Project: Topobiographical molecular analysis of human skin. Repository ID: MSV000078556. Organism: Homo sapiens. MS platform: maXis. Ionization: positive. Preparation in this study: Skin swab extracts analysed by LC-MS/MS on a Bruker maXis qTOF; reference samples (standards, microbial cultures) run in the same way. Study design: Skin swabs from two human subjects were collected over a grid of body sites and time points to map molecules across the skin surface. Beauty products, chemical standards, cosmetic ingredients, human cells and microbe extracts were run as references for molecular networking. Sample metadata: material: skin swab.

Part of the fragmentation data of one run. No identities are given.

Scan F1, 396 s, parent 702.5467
Vs [above 70% of base peak] at m/z 605.4254.
S [30-70%] at m/z 133.0858; 503.3066; 587.4066; 606.4293; 685.5134.
M [10-30%] at m/z 112.1225; 117.0856; 142.9470; 161.1161; 178.1160; 205.0298; 221.1369; 234.9521; 235.1219; 246.1072; 249.1639; 251.0853; 265.1574; 284.2737; 316.2817; 356.7804; 365.1342; 375.2469; 397.2773; 435.2594; 447.3839; 561.4106; 607.4200; 645.3138; 655.1795; 685.5902; 686.4390; 686.5158; 695.4329; 699.4621.

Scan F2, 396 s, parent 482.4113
Vs [above 70% of base peak] at m/z 465.3774.
S [30-70%] at m/z 283.1756; 482.4050.
M [10-30%] at m/z 133.0879; 177.1111; 466.3809.
W [below 10%] at m/z 128.9637; 141.1112; 155.0990; 163.0778; 166.0874; 168.1126; 195.1185; 199.1344; 220.1270; 221.1375; 222.0662; 230.0803; 239.1395; 245.1444; 257.2722; 271.2602; 284.1794; 285.1962; 315.2846; 335.2809; 353.2171; 356.2624; 450.2902; 452.8167; 453.0070; 456.1014; 463.3627; 465.9452; 467.3754; 480.3713.

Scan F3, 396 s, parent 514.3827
Vs [above 70% of base peak] at m/z 512.4134.
S [30-70%] at m/z 506.3656.
M [10-30%] at m/z 495.3872; 505.8649; 508.3361.
W [below 10%] at m/z 124.0820; 133.0852; 177.1053; 205.1494; 221.1377; 232.1265; 240.1706; 261.1292; 269.1544; 271.2721; 298.1663; 309.1938; 319.8737; 361.6829; 367.2472; 377.2162; 378.2235; 414.7592; 415.2641; 417.2393; 430.8160; 454.3325; 479.2484; 497.3985; 505.9199; 505.9869; 506.8696; 507.3608; 512.1819.

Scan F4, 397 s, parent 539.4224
Vs [above 70% of base peak] at m/z 133.0856.
S [30-70%] at m/z 177.1125; 213.2196; 221.1400; 257.2471; 265.1646; 371.2270.
M [10-30%] at m/z 131.0689; 134.0880; 161.1160; 169.1971; 188.1046; 232.1337; 243.1577; 258.2456; 283.1741; 301.2699; 302.2739; 309.1867; 353.2186; 363.3048; 377.2163; 439.2481; 439.2740; 439.7508; 495.3848; 496.3969; 530.3493; 530.8712.
W [below 10%] at m/z 113.1315; 175.0909; 187.0991; 296.1922; 327.1990; 451.3684; 505.7859.

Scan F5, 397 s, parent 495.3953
Vs [above 70% of base peak] at m/z 133.0861.
S [30-70%] at m/z 177.1143; 199.1231; 221.1364; 257.2489; 395.2192.
M [10-30%] at m/z 113.1353; 124.0821; 134.0902; 146.0947; 166.0908; 178.1150; 188.1028; 210.1139; 213.2189; 239.1482; 243.1519; 283.1745; 296.1819; 298.1549; 298.6919; 301.2758; 315.2923; 327.2019; 328.2019; 333.1837; 384.2285; 384.7326; 392.7480; 393.2261; 395.7245; 407.3326; 483.8530; 484.3448; 486.3311; 486.8334.

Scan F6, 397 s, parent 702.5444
Vs [above 70% of base peak] at m/z 702.5344.
M [10-30%] at m/z 221.1400; 365.1328; 605.4247; 685.5084.
W [below 10%] at m/z 101.0606; 111.1164; 123.0456; 133.0875; 175.0895; 218.1023; 219.1253; 222.1434; 227.1285; 227.1495; 244.8862; 257.2468; 283.1151; 315.2892; 353.2219; 366.1508; 371.2396; 384.7369; 397.2355; 402.7051; 415.2452; 475.7339; 500.3901; 503.3091; 587.4166; 601.2933; 603.3183; 639.4185; 647.4471; 686.4288; 686.5178.

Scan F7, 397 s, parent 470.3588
Vs [above 70% of base peak] at m/z 468.3882.
S [30-70%] at m/z 451.3624.
M [10-30%] at m/z 452.3661; 461.8362; 464.3124.
W [below 10%] at m/z 102.0683; 117.0921; 127.1524; 133.0868; 177.1113; 210.1256; 211.1153; 221.1451; 227.2316; 257.2474; 276.1667; 279.2379; 283.1758; 301.2137; 301.2768; 318.1976; 333.1959; 342.7633; 363.7390; 370.7346; 371.2363; 371.7377; 373.2159; 373.7109; 422.2918; 453.3717; 462.3381; 462.8354; 463.3451; 464.8195; 465.3116.

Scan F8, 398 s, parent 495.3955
Vs [above 70% of base peak] at m/z 133.0864; 177.1113.
S [30-70%] at m/z 257.2468; 301.2755; 327.2026; 495.3889.
M [10-30%] at m/z 134.0885; 169.1942; 188.1047; 199.1248; 213.2216; 221.1382; 254.1428; 283.1720; 328.2034; 384.2351; 392.7510; 395.2238; 413.1913; 451.3570; 484.3506; 486.3278.
W [below 10%] at m/z 135.1001; 155.0972; 175.0966; 210.1131; 239.1475; 265.1632; 279.2103; 302.2751; 310.1902; 323.2251; 377.2185; 384.7379; 486.8250; 493.3216.

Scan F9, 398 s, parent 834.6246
Vs [above 70% of base peak] at m/z 834.6136.
M [10-30%] at m/z 737.5022; 817.5917.
W [below 10%] at m/z 133.0816; 185.0939; 214.1129; 219.1195; 246.0513; 259.1669; 283.2557; 311.1969; 316.2891; 345.2341; 347.1317; 355.2961; 365.1473; 407.1701; 413.1860; 497.2820; 499.3388; 529.3636; 635.3903; 663.0508; 716.6806; 719.4813; 724.2103; 738.4990; 739.5090; 818.5898; 819.5890.

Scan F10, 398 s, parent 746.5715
Vs [above 70% of base peak] at m/z 746.5612.
M [10-30%] at m/z 649.4465; 729.5269.
W [below 10%] at m/z 124.9985; 133.0860; 161.1200; 175.0949; 193.1178; 221.1351; 252.1354; 265.1652; 283.1821; 291.1771; 297.2300; 301.8443; 310.1946; 321.2479; 330.9919; 353.2107; 381.2430; 402.0950; 445.2380; 473.9622; 485.2914; 499.2080; 510.4200; 531.3323; 575.9138; 579.4499; 608.3785; 613.8291; 629.8973; 631.4131; 730.5425; 731.5315; 733.9000.

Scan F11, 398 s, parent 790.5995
Vs [above 70% of base peak] at m/z 790.5891.
M [10-30%] at m/z 693.4741; 773.5650.
W [below 10%] at m/z 127.0720; 131.0880; 133.0842; 159.1162; 165.0949; 175.1001; 184.2132; 191.0732; 196.0854; 221.1352; 223.1529; 241.1115; 243.1347; 260.8821; 265.1670; 271.2560; 298.1699; 311.2530; 312.3378; 320.2830; 331.1511; 337.7283; 365.1359; 413.1898; 448.1373; 465.3922; 534.2878; 586.2224; 675.4545; 693.3169; 694.4743; 774.5620; 783.0178.

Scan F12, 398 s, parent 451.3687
Vs [above 70% of base peak] at m/z 451.3626.
M [10-30%] at m/z 133.0849; 257.2481; 283.1740; 442.3004.
W [below 10%] at m/z 124.0777; 131.0744; 177.1111; 221.1362; 232.1267; 243.1524; 254.1420; 265.1642; 284.1892; 295.6896; 301.2750; 302.2736; 320.6816; 340.2195; 348.7206; 349.2352; 351.1996; 351.7001; 362.2543; 363.3109; 426.1919; 439.8247; 440.3259; 440.8220; 442.8013; 443.3071; 448.7899; 448.8320.

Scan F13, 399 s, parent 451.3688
Vs [above 70% of base peak] at m/z 133.0858.
S [30-70%] at m/z 177.1107; 407.3335.
M [10-30%] at m/z 131.0734; 144.0762; 169.1948; 188.1028; 210.1148; 213.2233; 214.2282; 221.1394; 222.1406; 257.2508; 283.1761; 333.1851; 340.2085; 351.2034; 442.8020.
W [below 10%] at m/z 108.0861; 123.1141; 124.0800; 127.1490; 147.1228; 156.0962; 158.9733; 164.1028; 178.1136; 186.1151; 199.1241; 239.1473; 258.2534; 265.1657; 279.2035; 363.3055; 375.1883; 408.3392.

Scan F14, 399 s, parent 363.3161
Vs [above 70% of base peak] at m/z 195.1229.
S [30-70%] at m/z 133.0860; 363.3132.
M [10-30%] at m/z 164.0798; 169.1921; 177.1138; 196.1256; 214.2265; 257.2473.
W [below 10%] at m/z 107.0702; 117.9543; 135.0984; 143.0946; 151.0983; 152.1054; 163.0776; 178.1166; 213.2195; 301.2736; 319.2916; 361.2146; 361.2411.

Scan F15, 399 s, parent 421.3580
Vs [above 70% of base peak] at m/z 407.3373.
S [30-70%] at m/z 239.1488.
M [10-30%] at m/z 133.0849; 177.1126; 257.2497; 408.3405.
W [below 10%] at m/z 131.0730; 169.1953; 195.1211; 213.2203; 221.1362; 301.2749; 319.2754; 363.3086.

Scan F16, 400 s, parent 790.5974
Vs [above 70% of base peak] at m/z 790.5898.
W [below 10%] at m/z 129.0949; 133.0864; 161.1198; 175.0950; 177.1125; 202.9912; 214.9226; 219.1284; 221.1376; 244.1496; 255.2287; 265.1628; 283.2660; 305.2425; 310.1914; 327.2033; 364.7564; 390.2398; 403.3521; 403.9073; 443.2395; 456.2847; 468.3308; 499.3478; 565.8342; 573.3502; 597.4666; 673.6754; 697.0340; 723.4567; 762.1861; 773.5594; 774.5670; 775.5659; 776.5875.

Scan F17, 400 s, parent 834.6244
Vs [above 70% of base peak] at m/z 834.6154.
W [below 10%] at m/z 131.0858; 133.0844; 177.1132; 219.1314; 221.1469; 245.1354; 259.1287; 267.1685; 271.2696; 277.2153; 283.2655; 297.1891; 305.1418; 309.1984; 315.2812; 341.2762; 353.2176; 367.2401; 397.2304; 407.2867; 435.2974; 499.3431; 500.3539; 530.2609; 590.9643; 635.3964; 718.3108; 752.5345; 817.5815; 818.5909; 820.4302; 830.5924; 831.0337; 832.4482; 832.6188.

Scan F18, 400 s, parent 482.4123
Vs [above 70% of base peak] at m/z 465.3789.
S [30-70%] at m/z 283.1765.
M [10-30%] at m/z 133.0842; 177.1103; 466.3798.
W [below 10%] at m/z 105.0731; 117.0911; 131.0627; 135.0903; 159.1037; 168.1077; 183.2055; 188.1031; 191.1036; 195.1290; 203.1754; 218.8754; 221.1350; 227.0299; 227.2371; 234.8885; 239.1510; 240.1187; 240.1494; 265.1602; 271.2648; 284.2137; 285.1832; 299.2388; 315.2891; 384.7256; 425.4072; 450.2783; 463.3574; 463.3917; 467.3855.

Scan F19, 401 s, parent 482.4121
Vs [above 70% of base peak] at m/z 465.3777.
S [30-70%] at m/z 283.1737; 482.4051.
M [10-30%] at m/z 133.0872; 177.1124; 466.3828.
W [below 10%] at m/z 117.0922; 135.1134; 155.0918; 157.1063; 161.1137; 178.1208; 183.2098; 188.1031; 195.1254; 220.8239; 221.1376; 223.9429; 240.1555; 255.2388; 262.1876; 265.1580; 271.2625; 284.1764; 287.1776; 315.2868; 316.2882; 329.1823; 333.2965; 340.2065; 394.1258; 405.8835; 420.2314; 464.0594; 467.3872; 475.8470.

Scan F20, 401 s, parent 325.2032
Vs [above 70% of base peak] at m/z 325.1989.
W [below 10%] at m/z 117.0922; 119.0863; 129.0971; 155.1339; 161.0027; 191.1777; 229.0955; 233.0333; 267.2727; 269.1324; 275.2062; 285.2755; 323.2241.

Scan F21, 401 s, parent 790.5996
Vs [above 70% of base peak] at m/z 790.5912.
W [below 10%] at m/z 93.0629; 103.0369; 125.1052; 129.0677; 129.0903; 133.0882; 178.1228; 201.1202; 221.1438; 243.1286; 263.1510; 271.2572; 283.2640; 315.2928; 341.2095; 356.2177; 365.2006; 373.2191; 397.2184; 412.0390; 427.7640; 433.7555; 459.2870; 468.3392; 497.2555; 507.7645; 575.2176; 618.7996; 707.4837; 709.2488; 730.5646; 773.5709; 774.4600; 774.5702; 787.4929.

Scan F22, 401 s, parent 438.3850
Vs [above 70% of base peak] at m/z 421.3534.
S [30-70%] at m/z 133.0864; 239.1498.
M [10-30%] at m/z 177.1108; 422.3546.
W [below 10%] at m/z 97.9943; 99.1134; 102.0665; 113.1312; 127.1505; 178.1148; 183.2121; 195.1289; 201.1738; 204.8194; 221.1406; 222.1380; 239.1121; 240.1539; 244.0533; 256.0367; 271.2585; 287.2618; 294.9483; 315.2884; 316.2998; 340.2102; 353.2035; 355.2653; 377.3235; 387.1678; 397.2162; 406.2480; 417.2534; 423.3665; 438.3810.

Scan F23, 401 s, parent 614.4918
Vs [above 70% of base peak] at m/z 597.4565.
S [30-70%] at m/z 415.2538; 598.4608.
M [10-30%] at m/z 133.0862; 177.1159; 183.2128; 221.1350; 255.2293; 265.1627; 416.2581; 599.4608; 612.4590.
W [below 10%] at m/z 102.0685; 109.1012; 134.0870; 149.0607; 222.1406; 250.9310; 252.1828; 256.2350; 260.1537; 271.2593; 310.2088; 326.1772; 326.2141; 327.2054; 371.2266; 392.7928; 397.2416; 421.3505; 466.3793; 558.7012; 567.4288; 595.4221; 608.3738; 612.8052.

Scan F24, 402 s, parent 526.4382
Vs [above 70% of base peak] at m/z 327.2001; 509.4038; 526.4304.
S [30-70%] at m/z 133.0852; 510.4058.
M [10-30%] at m/z 177.1120; 271.2614; 315.2800; 328.2061; 511.4085.
W [below 10%] at m/z 89.0562; 97.1008; 99.1173; 117.0878; 139.0729; 161.1187; 183.2115; 221.1338; 232.1327; 249.1891; 265.1639; 283.1706; 284.1465; 284.1714; 290.1635; 295.0950; 295.6998; 309.1940; 316.2941; 325.1962; 326.2022; 354.2054; 465.3810; 467.0663; 491.3958; 524.8355.

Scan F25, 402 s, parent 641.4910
Vs [above 70% of base peak] at m/z 325.1980; 337.1053.
S [30-70%] at m/z 326.2050; 341.1741; 641.4836.
M [10-30%] at m/z 133.0859; 161.1187; 177.1095; 221.1395; 227.2329; 265.1642; 283.1760; 315.2910; 338.1057; 339.1012; 353.2198; 459.2794; 623.4335.
W [below 10%] at m/z 89.0581; 113.1309; 134.0903; 175.0948; 227.1915; 266.1692; 300.1713; 309.1861; 316.3021; 324.2661; 397.2419; 421.6834; 460.2862; 473.1055; 495.7712; 528.7690; 543.4489; 638.1021.

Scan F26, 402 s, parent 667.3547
Vs [above 70% of base peak] at m/z 325.1994; 365.1355; 663.4623; 664.4694.
S [30-70%] at m/z 366.1374; 665.4702.
M [10-30%] at m/z 326.1971.
W [below 10%] at m/z 160.1108; 219.1283; 233.1911; 267.0126; 279.1749; 283.2557; 307.1870; 331.1909; 353.0763; 365.0938; 365.2081; 367.1395; 368.1335; 411.2199; 477.2964; 486.2992; 554.2267; 663.5371; 663.9572; 665.1975; 665.2898; 665.4173.

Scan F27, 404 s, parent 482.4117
Vs [above 70% of base peak] at m/z 283.1746; 465.3781.
M [10-30%] at m/z 133.0864; 177.1124; 284.1771; 466.3823.
W [below 10%] at m/z 127.1468; 155.0991; 178.1184; 183.2134; 195.1223; 198.1342; 221.1405; 227.2365; 239.1458; 240.1501; 265.1650; 271.2648; 285.1824; 315.2931; 421.3545; 450.2821; 467.3814.

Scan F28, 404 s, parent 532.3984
Vs [above 70% of base peak] at m/z 99.1035; 171.9912; 188.1057; 207.0161; 385.6930; 437.2820; 459.2677; 529.2706; 530.3172; 530.3557.
S [30-70%] at m/z 224.1511; 233.0788; 362.1710; 429.1260; 469.1956; 473.1487; 488.2434; 495.7358; 506.2914; 512.4117; 529.3570; 529.4249.

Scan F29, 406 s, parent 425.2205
Vs [above 70% of base peak] at m/z 425.2155.
M [10-30%] at m/z 365.1943.
W [below 10%] at m/z 109.0639; 144.0689; 166.0928; 177.1088; 185.0805; 203.1441; 221.1407; 223.1581; 228.2447; 237.1793; 239.1492; 240.1554; 243.1503; 265.1998; 271.1551; 281.1384; 281.1751; 318.7017; 324.2627; 329.1879; 352.2141; 355.2091; 366.1970; 367.1990; 369.1511; 379.3280; 394.1850; 406.3643; 407.3405; 408.3426; 409.6614; 422.3549; 422.4148; 423.2651.

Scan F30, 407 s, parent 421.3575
Vs [above 70% of base peak] at m/z 239.1490; 259.1524.
S [30-70%] at m/z 129.0193; 133.0845; 185.0824; 213.0781; 217.0356; 269.1394; 329.1575.
M [10-30%] at m/z 111.0064; 113.1333; 130.0249; 139.0036; 157.0159; 177.1175; 186.0764; 188.1058; 195.1258; 214.0853; 228.2327; 240.1526; 260.1573; 271.2627; 316.8304; 318.2015; 336.1373; 361.2206; 365.1955; 377.3312; 403.2331; 404.2350.
W [below 10%] at m/z 117.0901; 129.0677; 223.1344; 326.2778; 327.1655.

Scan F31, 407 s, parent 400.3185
Vs [above 70% of base peak] at m/z 185.0800; 259.1526.
S [30-70%] at m/z 129.0176; 157.0110; 217.0341.
M [10-30%] at m/z 111.0083; 139.0042; 213.0739; 329.1591.
W [below 10%] at m/z 91.0505; 133.0805; 149.1238; 175.0239; 185.1156; 186.0856; 189.8605; 204.0945; 214.0813; 218.0391; 221.1372; 227.1797; 231.0871; 241.1456; 259.2423; 260.1562; 269.1385; 273.0931; 274.1041; 280.0428; 287.1391; 295.9017; 305.7289; 319.0284; 331.1657; 338.2256; 361.2222.

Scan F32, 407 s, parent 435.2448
Vs [above 70% of base peak] at m/z 239.1482; 421.3515.
S [30-70%] at m/z 355.2805.
M [10-30%] at m/z 133.0873; 271.2628; 315.2876.
W [below 10%] at m/z 111.1165; 114.8719; 127.1506; 141.1629; 151.0973; 177.1107; 185.0859; 195.1199; 221.1367; 227.2434; 237.1395; 240.1520; 267.0907; 278.0965; 316.7774; 347.1875; 355.3386; 356.2898; 357.2805; 368.9183; 373.2998; 376.9773; 377.3161; 397.3056; 422.3496; 433.2267; 433.2901.

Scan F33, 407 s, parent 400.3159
Vs [above 70% of base peak] at m/z 400.3115.
S [30-70%] at m/z 157.0133; 185.0807; 259.1534.
M [10-30%] at m/z 129.0180; 139.0018; 213.0738; 217.0346; 361.2182.
W [below 10%] at m/z 111.0077; 113.0255; 115.0019; 133.0851; 157.1237; 158.0197; 165.1307; 186.0811; 203.0903; 214.0752; 232.0601; 250.8900; 260.1153; 260.1543; 269.1425; 273.0968; 280.1126; 287.1479; 293.2061; 296.2895; 299.3522; 315.1587; 329.1601; 334.1863; 351.2408; 365.8316; 367.2895.

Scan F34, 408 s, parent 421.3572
Vs [above 70% of base peak] at m/z 239.1471.
S [30-70%] at m/z 111.0082; 129.0173; 133.0851; 185.0802; 213.0743; 217.0342; 259.1538; 273.0994; 421.3514.
M [10-30%] at m/z 113.0213; 139.0036; 149.0243; 151.0979; 157.0146; 177.1116; 183.2108; 195.1220; 240.1532; 260.1557; 269.1338; 287.1486; 294.1225; 297.1753; 329.1607; 330.1622; 361.2260; 365.1937.
W [below 10%] at m/z 134.0893; 140.0030; 141.0967; 150.9796; 357.2241; 362.2227; 363.2269; 401.2982.

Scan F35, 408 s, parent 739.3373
Vs [above 70% of base peak] at m/z 425.2147.
S [30-70%] at m/z 337.1040.
M [10-30%] at m/z 283.2694; 338.1064; 426.2177.
W [below 10%] at m/z 101.0167; 195.1289; 309.2780; 365.1990; 385.2053; 389.8039; 428.2288; 465.7097; 488.3271; 526.8007; 681.3030; 735.5115; 737.3925.

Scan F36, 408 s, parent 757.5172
Vs [above 70% of base peak] at m/z 355.2831.
M [10-30%] at m/z 184.0729; 356.2828.
W [below 10%] at m/z 97.1009; 119.0863; 127.0967; 131.9887; 161.1137; 163.0754; 171.1401; 196.0632; 255.1181; 255.2336; 261.1070; 297.1033; 307.1663; 315.1834; 354.9993; 357.2974; 369.1360; 375.2152; 418.2449; 423.0565; 425.2148; 497.2245; 518.8679; 683.4271; 749.4341; 752.4772; 753.5213; 754.5215; 755.4007; 755.5314.

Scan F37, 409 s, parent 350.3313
Vs [above 70% of base peak] at m/z 151.0966.
M [10-30%] at m/z 133.0858; 333.3005.
W [below 10%] at m/z 89.0562; 107.0726; 113.1290; 114.1353; 117.0878; 127.1478; 141.1179; 152.1012; 157.1062; 172.1190; 181.1979; 183.2066; 184.2104; 229.2007; 245.1259; 255.0291; 271.2658; 300.0163; 329.6946; 334.2983; 334.9135.

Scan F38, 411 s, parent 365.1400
Vs [above 70% of base peak] at m/z 365.1346.
M [10-30%] at m/z 243.0976.
W [below 10%] at m/z 203.9299; 363.2315; 363.2656.

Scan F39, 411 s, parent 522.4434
Vs [above 70% of base peak] at m/z 509.4037.
S [30-70%] at m/z 145.1226; 327.2023.
M [10-30%] at m/z 133.0857; 146.1237; 177.1115; 315.2823; 465.3777.
W [below 10%] at m/z 97.0696; 117.0922; 147.1156; 157.1138; 177.1451; 184.9399; 193.1566; 195.1262; 199.1234; 221.1383; 227.2408; 239.1593; 265.1650; 271.2577; 274.1684; 289.2364; 290.2416; 292.9849; 311.2042; 329.2221; 361.1429; 406.1841; 501.3295; 505.4065; 506.2605; 509.2030; 513.3036; 514.8498.

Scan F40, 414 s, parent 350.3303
Vs [above 70% of base peak] at m/z 151.0961.
M [10-30%] at m/z 119.0847; 133.0836; 333.3001.
W [below 10%] at m/z 107.0713; 107.9642; 125.0986; 126.8458; 127.1474; 131.0721; 141.1628; 152.1020; 153.1026; 183.2036; 184.0757; 185.1129; 253.8527; 275.1997; 303.0442; 307.2395; 331.2019; 333.9429; 334.3026.
